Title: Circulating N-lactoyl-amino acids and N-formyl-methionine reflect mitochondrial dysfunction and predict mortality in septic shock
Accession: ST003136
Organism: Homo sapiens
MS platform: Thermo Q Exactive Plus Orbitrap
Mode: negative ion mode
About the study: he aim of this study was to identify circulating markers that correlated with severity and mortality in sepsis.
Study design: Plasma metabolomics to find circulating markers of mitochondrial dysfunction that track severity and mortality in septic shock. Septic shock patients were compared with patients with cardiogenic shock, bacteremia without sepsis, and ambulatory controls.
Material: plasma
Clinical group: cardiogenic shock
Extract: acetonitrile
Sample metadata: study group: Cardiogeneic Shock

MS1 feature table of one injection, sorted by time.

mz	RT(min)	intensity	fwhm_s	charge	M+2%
272.989	4.10	1.5e5	9	-	-
269.979	4.10	1.4e5	8	-	-
233.067	4.10	1.1e5	8	-	-
93.039	4.12	7.5e5	5	-	-
221.012	4.12	6.4e5	5	-	-
201.039	4.12	6.1e5	7	-	-
118.031	4.12	6.1e5	10	-	-
71.014	4.12	5.7e5	7	-	-
74.024	4.12	5.6e5	7	-	-
222.030	4.12	3.4e5	10	-	-
261.007	4.12	3.3e5	6	-	-
264.089	4.12	3.0e5	6	-	-
360.077	4.12	2.5e5	6	-	-
280.084	4.12	2.5e5	7	-	-
275.114	4.12	2.4e5	6	-	-
163.061	4.12	2.3e5	8	-	-
195.066	4.12	2.1e5	6	-	-
165.069	4.12	2.1e5	5	-	-
153.042	4.12	2.0e5	5	-	-
344.157	4.12	1.7e5	7	-	-
146.983	4.12	1.4e5	12	-	-
309.086	4.12	1.3e5	5	-	-
146.061	4.12	1.3e5	6	-	-
283.030	4.12	1.2e5	8	-	-
166.984	4.12	1.1e5	43	-	-
102.064	4.12	1.1e5	31	-	-
442.141	4.12	9.0e4	10	-	-
207.077	4.14	6.0e5	8	-	-
328.152	4.14	5.5e5	5	-	-
115.021	4.14	4.8e5	9	-	-
279.099	4.14	4.7e5	6	-	-
91.555	4.14	1.9e5	7	-	-
89.485	4.14	1.7e5	7	-	-
593.334	4.14	1.5e5	7	-	-
364.128	4.14	1.5e5	5	-	-
149.993	4.14	1.4e5	8	-	-
247.063	4.14	6.8e4	13	-	-
218.064	4.16	7.3e5	5	-	-
215.054	4.16	6.7e5	5	-	-
229.069	4.16	4.6e5	3	-	-
117.056	4.16	3.6e5	8	-	-
160.040	4.16	3.2e5	8	-	-
205.078	4.16	2.7e5	5	-	-
591.319	4.16	2.6e5	9	-	-
389.151	4.16	2.5e5	5	-	-
103.613	4.16	2.2e5	3	-	-
102.472	4.16	2.2e5	3	-	-
92.518	4.16	2.2e5	7	-	-
246.075	4.16	1.7e5	10	-	-
144.045	4.16	1.6e5	7	-	-
88.569	4.16	1.5e5	7	-	-
217.060	4.16	9.3e4	3	-	-
286.067	4.16	7.9e4	7	-	-
331.033	4.18	1.6e5	13	-	-
132.027	4.18	1.5e5	13	-	-
157.087	4.18	8.7e4	5	-	-
131.071	4.20	6.5e5	6	-	-
152.035	4.20	4.8e5	5	-	-
280.071	4.20	3.9e5	7	-	-
244.094	4.20	2.9e5	6	-	-
334.043	4.20	1.7e5	13	-	-
427.218	4.20	1.3e5	5	-	-
285.146	4.20	9.3e4	5	-	-
336.657	4.22	3.2e5	7	2	-
221.006	4.22	2.9e5	7	-	-
383.192	4.22	2.3e5	4	-	-
279.088	4.22	1.8e5	5	-	-
674.321	4.22	1.2e5	6	1	-
130.037	4.22	1.1e5	8	-	-
282.068	4.22	1.0e5	6	-	-
97.030	4.22	1.0e5	6	-	-
250.073	4.22	9.1e4	14	-	-
229.145	4.22	8.8e4	7	-	-
135.027	4.22	6.1e4	5	-	-
96.922	4.22	5.5e4	8	-	-
193.009	4.22	4.6e4	8	-	-
121.944	4.22	4.2e4	6	-	-
178.051	4.22	3.0e4	18	-	-
223.098	4.23	4.5e5	6	-	-
105.044	4.23	3.0e5	6	-	-
129.019	4.23	2.7e5	7	-	-
215.104	4.23	2.3e5	5	-	-
167.013	4.23	2.2e5	5	-	-
190.072	4.23	2.0e5	6	-	-
195.054	4.23	1.6e5	5	-	-
251.129	4.23	1.2e5	8	-	-
127.040	4.23	1.1e5	6	-	-
553.229	4.23	9.0e4	5	-	-
126.905	4.23	7.8e4	38	-	-
209.934	4.23	7.1e4	8	-	-
202.072	4.23	5.7e4	5	-	-
173.057	4.23	5.7e4	6	-	-
378.242	4.23	4.2e4	19	-	-
181.000	4.23	4.2e4	25	-	-
320.198	4.23	3.6e4	8	-	-
241.145	4.23	3.5e4	19	-	-
113.061	4.23	3.3e4	13	-	-
208.935	4.25	6.5e5	8	-	-
212.091	4.25	5.1e5	6	-	-
194.906	4.25	3.2e5	9	-	-
229.048	4.25	2.5e5	7	-	-
186.077	4.25	2.4e5	6	-	-
158.082	4.25	2.2e5	7	-	-
210.932	4.25	2.1e5	14	-	-
170.080	4.25	1.5e5	5	-	-
185.022	4.25	1.3e5	11	-	-
146.966	4.25	1.2e5	18	-	-
228.064	4.25	1.2e5	5	-	-
231.046	4.25	7.8e4	5	-	-
132.868	4.25	7.6e4	18	-	-
117.929	4.25	6.7e4	25	-	-
145.051	4.25	6.5e4	11	-	-
129.092	4.25	6.4e4	50	-	-
167.932	4.25	6.0e4	7	-	-
115.015	4.25	5.9e4	25	-	-
110.036	4.25	4.9e4	30	-	-
655.298	4.25	4.2e4	8	-	-
304.940	4.25	3.6e4	6	-	-
269.055	4.27	6.1e5	6	-	-
541.266	4.27	2.9e5	7	1	-
172.958	4.27	2.4e5	32	-	-
271.052	4.27	2.3e5	5	-	-
233.078	4.27	1.6e5	6	-	-
219.088	4.27	1.6e5	6	-	-
182.049	4.27	1.5e5	5	-	-
295.140	4.27	1.5e5	5	-	-
143.046	4.27	1.1e5	6	-	-
269.140	4.27	1.1e5	5	-	-
253.072	4.27	1.1e5	5	-	-
189.067	4.27	8.4e4	5	-	-
156.965	4.27	8.0e4	9	-	-
304.123	4.27	7.3e4	5	-	-
296.074	4.27	6.4e4	5	-	-
273.171	4.27	4.7e4	7	-	-
91.051	4.29	5.6e5	5	-	-
495.224	4.29	1.2e5	5	-	-
103.015	4.29	1.1e5	6	-	-
112.040	4.29	6.5e4	34	-	-
122.024	4.29	6.3e4	8	-	-
231.068	4.29	5.5e4	7	-	-
114.056	4.29	2.8e4	24	-	-
487.132	4.31	6.9e5	6	-	-
306.058	4.31	5.9e5	7	1	-
265.044	4.31	5.9e5	6	1	-
301.021	4.31	5.5e5	7	1	29
325.066	4.31	3.1e5	6	-	-
253.108	4.31	3.0e5	6	-	-
509.114	4.31	2.7e5	6	-	-
356.099	4.31	1.7e5	5	-	-
244.060	4.31	1.7e5	6	-	-
271.155	4.31	1.6e5	6	-	-
328.040	4.31	1.5e5	6	-	-
220.063	4.31	1.1e5	10	-	-
407.069	4.31	1.1e5	7	-	-
347.047	4.31	1.0e5	6	-	-
363.105	4.31	1.0e5	6	-	-
383.024	4.31	1.0e5	6	-	-
110.025	4.31	9.8e4	12	-	-
217.053	4.31	9.4e4	10	-	-
574.092	4.31	9.4e4	7	-	-
279.039	4.31	9.0e4	6	-	-
183.041	4.31	7.5e4	5	-	-
119.030	4.31	5.6e4	10	-	-
360.999	4.31	5.4e4	7	-	-
159.029	4.31	4.5e4	10	-	-
305.037	4.31	3.8e4	7	-	-
123.020	4.31	3.0e4	29	-	-
327.024	4.33	3.6e5	7	-	-
350.039	4.33	2.6e5	6	-	-
124.023	4.33	1.6e5	6	-	-
168.013	4.33	1.2e5	6	-	-
329.021	4.33	1.2e5	7	-	-
394.029	4.33	1.0e5	6	-	-
251.114	4.33	9.6e4	5	-	-
410.060	4.33	9.4e4	6	-	-
592.349	4.33	8.5e4	10	-	-
368.050	4.33	7.5e4	8	-	-
327.045	4.33	7.4e4	6	-	-
342.988	4.33	5.0e4	6	-	-
294.113	4.33	4.8e4	7	-	-
134.036	4.33	3.6e4	31	-	-
527.214	4.35	2.9e5	7	1	-
427.086	4.35	2.8e5	5	-	-
212.002	4.35	2.7e5	6	-	-
227.129	4.35	2.6e5	13	1	-
412.039	4.35	1.9e5	7	-	-
384.080	4.35	1.3e5	5	-	-
374.133	4.35	1.1e5	6	-	-
416.011	4.35	1.0e5	7	-	-
449.068	4.35	9.7e4	5	-	-
106.041	4.35	8.0e4	49	-	-
434.021	4.35	7.4e4	7	-	-
298.070	4.35	2.9e4	10	-	-
140.010	4.37	4.6e5	8	-	-
254.080	4.37	3.8e5	5	-	-
312.109	4.37	3.0e5	5	-	-
139.026	4.37	2.2e5	8	-	-
184.013	4.37	1.9e5	8	-	-
244.083	4.37	1.7e5	5	-	-
240.975	4.37	1.6e5	10	-	-
96.021	4.37	1.5e5	8	-	-
256.077	4.37	1.2e5	5	-	-
389.022	4.37	1.1e5	6	-	-
265.019	4.37	7.6e4	7	-	-
204.998	4.37	7.4e4	8	-	-
417.213	4.37	7.1e4	12	-	-
242.972	4.37	5.6e4	7	-	-
335.162	4.37	5.4e4	17	-	-
98.949	4.37	5.2e4	12	-	-
203.093	4.37	3.7e4	14	-	-
157.062	4.37	3.3e4	6	-	-
134.865	4.37	3.2e4	24	-	-
118.005	4.37	3.1e4	45	-	-
244.094	4.39	6.4e5	7	1	-
146.046	4.39	5.1e5	5	-	-
154.062	4.39	3.0e5	7	-	-
97.005	4.39	1.6e5	8	-	-
165.077	4.39	1.6e5	8	-	-
269.140	4.39	1.5e5	6	-	-
320.162	4.39	8.7e4	6	-	-
415.198	4.39	8.4e4	6	-	-
300.040	4.39	7.0e4	5	-	-
307.090	4.39	6.3e4	5	-	-
695.363	4.39	5.9e4	5	-	-
277.119	4.39	5.4e4	11	-	-
673.310	4.39	5.2e4	18	-	-
161.082	4.39	4.8e4	6	-	-
671.319	4.39	4.7e4	5	-	-
527.286	4.39	3.8e4	12	-	-
122.000	4.39	3.7e4	7	-	-
136.991	4.39	3.5e4	7	-	-
213.078	4.39	3.4e4	30	-	-
187.098	4.39	3.3e4	25	-	-
265.056	4.39	2.9e4	7	-	-
225.113	4.41	4.7e5	6	1	-
147.066	4.41	3.5e5	13	-	-
216.088	4.41	3.1e5	6	-	-
269.035	4.41	2.5e5	10	-	-
158.082	4.41	2.4e5	7	-	-
271.033	4.41	1.6e5	8	-	-
261.029	4.41	1.5e5	5	-	-
319.166	4.41	1.2e5	5	-	-
144.030	4.41	1.1e5	7	-	-
317.151	4.41	9.1e4	5	-	-
219.078	4.41	8.9e4	8	-	-
176.994	4.41	8.1e4	8	-	-
223.009	4.41	6.9e4	5	-	-
112.999	4.41	5.9e4	41	-	-
138.023	4.41	5.5e4	6	-	-
318.997	4.41	5.5e4	10	-	-
227.202	4.41	4.6e4	48	-	-
235.056	4.41	4.5e4	10	-	-
429.177	4.41	4.2e4	5	-	-
167.932	4.41	4.0e4	11	-	-
181.123	4.41	3.8e4	5	-	-
347.022	4.41	3.6e4	5	-	-
212.091	4.43	5.1e5	6	1	-
155.108	4.43	4.6e5	5	-	-
195.064	4.43	3.8e5	6	-	-
233.026	4.43	3.0e5	5	-	-
131.084	4.43	2.1e5	6	-	-
170.079	4.43	2.0e5	6	-	-
252.083	4.43	1.0e5	5	-	-
250.981	4.43	9.5e4	10	-	-
235.023	4.43	7.0e4	7	-	-
156.067	4.43	6.6e4	7	-	-
118.041	4.43	6.5e4	23	-	-
262.955	4.43	5.8e4	18	-	-
185.022	4.43	4.4e4	17	-	-
174.077	4.43	3.5e4	21	-	-
252.979	4.43	3.5e4	10	-	-
462.287	4.43	3.3e4	8	-	-
331.176	4.43	3.2e4	12	-	-
122.036	4.43	3.2e4	34	-	-
122.033	4.43	3.1e4	11	-	-
238.911	4.43	2.9e4	10	-	-
92.928	4.45	5.2e5	5	-	-
94.925	4.45	3.1e5	6	-	-
257.140	4.45	3.1e5	6	-	-
249.113	4.45	2.9e5	6	-	-
172.062	4.45	2.8e5	5	-	-
188.046	4.45	1.7e5	6	-	-
152.058	4.45	1.4e5	5	-	-
267.124	4.45	1.3e5	5	-	-
128.072	4.45	9.4e4	7	-	-
336.061	4.45	8.8e4	5	-	-
309.086	4.45	8.8e4	5	-	-
205.123	4.45	7.6e4	5	-	-
119.947	4.45	7.6e4	8	-	-
170.082	4.45	7.0e4	7	-	-
294.094	4.45	4.5e4	5	-	-
283.069	4.47	5.4e5	6	-	-
116.973	4.47	3.5e5	13	-	-
124.002	4.47	2.8e5	43	-	-
181.037	4.47	2.8e5	5	-	-
204.971	4.47	1.6e5	17	-	-
237.077	4.47	1.5e5	7	-	-
118.970	4.47	1.2e5	13	-	-
282.156	4.47	1.1e5	7	-	-
263.013	4.47	1.0e5	13	-	-
300.084	4.47	9.6e4	5	-	-
335.650	4.47	8.5e4	7	-	-
220.945	4.47	6.9e4	13	-	-
505.133	4.47	6.4e4	18	-	-
205.072	4.47	4.9e4	11	-	-
280.979	4.47	4.8e4	11	-	-
320.971	4.47	3.9e4	5	-	-
238.968	4.47	3.6e4	16	-	-
224.934	4.47	3.1e4	13	-	-
344.959	4.47	2.9e4	13	-	-
181.010	4.49	3.9e5	25	-	-
381.152	4.49	3.3e5	5	1	-
246.981	4.49	2.3e5	14	-	-
152.996	4.49	2.2e5	5	-	-
322.177	4.49	1.9e5	8	-	-
218.020	4.49	1.4e5	5	-	-
328.984	4.49	8.8e4	14	-	-
286.974	4.49	7.7e4	16	-	-
345.016	4.49	6.2e4	7	-	-
305.023	4.49	6.1e4	22	-	-
276.091	4.49	5.5e4	10	-	-
672.306	4.49	4.1e4	8	-	-
304.940	4.49	4.0e4	10	-	-
306.041	4.49	4.0e4	6	-	-
198.976	4.49	4.0e4	12	-	-
302.055	4.49	3.8e4	5	-	-
302.948	4.49	3.0e4	11	-	-
270.943	4.49	2.9e4	11	-	-
260.023	4.52	7.0e5	10	-	-
283.078	4.52	3.8e5	8	1	-
211.082	4.52	3.6e5	8	-	-
282.005	4.52	2.8e5	8	-	-
223.020	4.52	1.6e5	18	-	-
304.044	4.52	1.3e5	8	-	-
255.035	4.52	7.2e4	10	-	-
249.079	4.52	6.9e4	8	-	-
252.089	4.52	6.6e4	6	-	-
194.067	4.52	6.2e4	6	-	-
250.987	4.52	5.6e4	5	-	-
280.104	4.52	4.6e4	17	-	-
380.137	4.52	3.6e4	5	-	-
321.998	4.52	3.5e4	6	-	-
196.983	4.52	2.8e4	12	-	-
137.036	4.54	4.4e5	7	-	-
311.116	4.54	3.3e5	6	-	-
233.058	4.54	1.4e5	23	-	-
100.077	4.54	1.4e5	5	-	-
215.129	4.54	1.3e5	8	-	-
220.083	4.54	1.3e5	14	-	-
126.056	4.54	1.1e5	6	-	-
93.046	4.54	1.1e5	6	-	-
166.048	4.54	8.3e4	5	-	-
141.011	4.54	4.6e4	23	-	-
157.037	4.54	3.8e4	14	-	-
287.054	4.54	2.9e4	11	-	-
317.052	4.54	2.8e4	10	-	-
150.040	4.56	4.9e5	8	-	-
84.951	4.56	4.8e5	23	-	-
300.112	4.56	4.2e5	7	1	-
230.047	4.56	3.2e5	6	-	-
279.089	4.56	2.6e5	8	-	-
206.002	4.56	2.4e5	6	-	-
188.036	4.56	2.4e5	7	-	-
138.017	4.56	1.9e5	5	-	-
198.038	4.56	1.4e5	5	-	-
173.994	4.56	1.2e5	5	-	-
337.126	4.56	1.2e5	6	-	-
199.059	4.56	1.2e5	13	-	-
179.021	4.56	9.2e4	7	-	-
233.021	4.56	9.0e4	6	-	-
185.013	4.56	8.7e4	6	-	-
193.035	4.56	8.7e4	13	-	-
270.040	4.56	8.2e4	5	-	-
226.011	4.56	8.1e4	12	-	-
278.093	4.56	7.8e4	5	-	-
207.999	4.56	7.7e4	6	-	-
76.012	4.56	6.1e4	5	-	-
232.026	4.56	6.0e4	6	-	-
176.057	4.56	5.6e4	6	-	-
187.109	4.56	4.4e4	13	-	-
200.043	4.56	4.3e4	10	-	-
149.041	4.56	4.3e4	5	-	-
114.934	4.56	4.0e4	18	-	-
364.009	4.56	3.3e4	6	-	-
363.141	4.56	3.1e4	5	-	-
198.992	4.56	3.0e4	29	-	-
146.046	4.58	2.8e5	7	-	-
340.125	4.58	2.0e5	6	-	-
285.094	4.58	2.0e5	5	-	-
239.093	4.58	1.9e5	7	-	-
100.041	4.58	1.8e5	11	-	-
319.077	4.58	1.7e5	6	-	-
365.120	4.58	1.5e5	5	-	-
342.141	4.58	1.5e5	4	-	-
194.046	4.58	1.4e5	11	-	-
173.057	4.58	1.3e5	11	-	-
322.009	4.58	9.5e4	7	-	-
311.150	4.58	8.5e4	7	-	-
119.039	4.58	6.9e4	6	-	-
303.118	4.58	6.6e4	11	-	-
